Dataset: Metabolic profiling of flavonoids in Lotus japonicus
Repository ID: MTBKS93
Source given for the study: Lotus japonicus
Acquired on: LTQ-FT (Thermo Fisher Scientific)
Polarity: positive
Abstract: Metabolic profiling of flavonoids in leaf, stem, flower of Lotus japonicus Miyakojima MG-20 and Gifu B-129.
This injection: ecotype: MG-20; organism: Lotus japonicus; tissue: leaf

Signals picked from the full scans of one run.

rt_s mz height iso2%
3121 322.0361 4.8e4 -
3121 346.9024 4.1e4 -
3121 579.2734 4.0e4 -
3121 822.9805 3.9e4 -
3121 304.6397 3.9e4 -
3121 378.0315 3.2e4 -
3121 344.9054 3.1e4 -
3121 457.9701 3.1e4 -
3121 588.9147 3.0e4 -
3121 409.4956 2.7e4 -
3121 920.9245 2.7e4 -
3121 928.9166 2.6e4 -
3121 348.9012 2.5e4 -
3121 405.4570 2.4e4 -
3121 607.2687 2.3e4 -
3121 455.9732 2.2e4 -
3121 406.5028 2.0e4 -
3121 819.9651 1.9e4 -
3121 406.4995 1.9e4 -
3121 265.6400 1.8e4 -
3121 297.1036 1.6e4 -
3124 309.9986 6.7e4 -
3127 380.0340 9.4e4 -
3127 1123.6880 8.8e4 -
3127 338.1303 8.8e4 -
3127 311.9961 8.1e4 -
3127 304.6423 7.8e4 -
3127 582.3121 7.6e4 -
3127 1113.0909 7.5e4 -
3127 841.3802 7.3e4 -
3127 260.1139 7.2e4 -
3127 924.9190 5.7e4 -
3127 304.6441 5.6e4 -
3127 551.3542 5.4e4 -
3127 922.9215 5.2e4 -
3127 1163.6252 4.7e4 38
3127 926.9160 3.9e4 -
3127 405.2101 3.8e4 -
3127 407.4979 3.8e4 -
3127 408.4968 3.5e4 -
3127 322.0360 3.3e4 -
3127 678.1292 3.2e4 -
3127 822.9808 3.1e4 -
3127 457.9697 2.9e4 -
3127 625.2790 2.5e4 -
3127 815.9717 1.9e4 -
3127 408.4917 1.6e4 -
3127 439.9599 1.5e4 -
3133 478.9879 1.0e5 -
3133 482.9828 6.9e4 26
3133 531.2774 6.2e4 -
3133 817.9909 6.0e4 -
3133 308.0017 4.6e4 -
3133 376.0395 4.1e4 -
3133 378.0364 3.3e4 -
3133 481.9887 2.4e4 -
3133 479.9912 1.6e4 -
3138 813.9958 2.3e4 -
3143 308.0017 5.3e4 87
3143 376.0394 4.1e4 -
3144 818.9844 1.0e5 -
3144 811.4203 7.3e4 -
3144 812.9921 6.7e4 -
3144 531.2774 5.9e4 -
3144 820.9816 3.2e4 -
3144 810.3910 1.7e4 -
3144 816.9606 1.6e4 -
3144 484.9804 1.6e4 -
3144 675.1362 1.6e4 -
3154 816.9558 2.8e4 38
3155 380.0347 1.0e5 -
3155 841.3809 9.7e4 -
3155 311.9960 9.2e4 -
3155 338.1306 8.5e4 -
3155 675.1385 8.5e4 -
3155 561.2545 8.0e4 -
3155 1123.6884 7.6e4 -
3155 816.9652 7.5e4 -
3155 260.1141 7.5e4 -
3155 304.6443 7.3e4 -
3155 810.8950 7.0e4 -
3155 1113.0922 6.9e4 74
3155 551.3551 6.5e4 -
3155 582.3125 6.2e4 -
3155 924.9230 6.0e4 68
3155 922.9231 5.4e4 -
3155 405.2111 4.7e4 -
3155 408.4969 4.3e4 -
3155 407.4982 4.2e4 -
3155 678.1305 4.0e4 -
3155 405.4621 3.8e4 -
3155 322.0365 3.5e4 -
3155 304.6399 3.4e4 -
3155 1163.6292 3.4e4 -
3155 405.2142 3.2e4 -
3155 340.1287 3.1e4 -
3155 457.9711 3.0e4 -
3155 562.2542 3.0e4 -
3155 811.3983 3.0e4 -
3155 405.4654 2.9e4 -
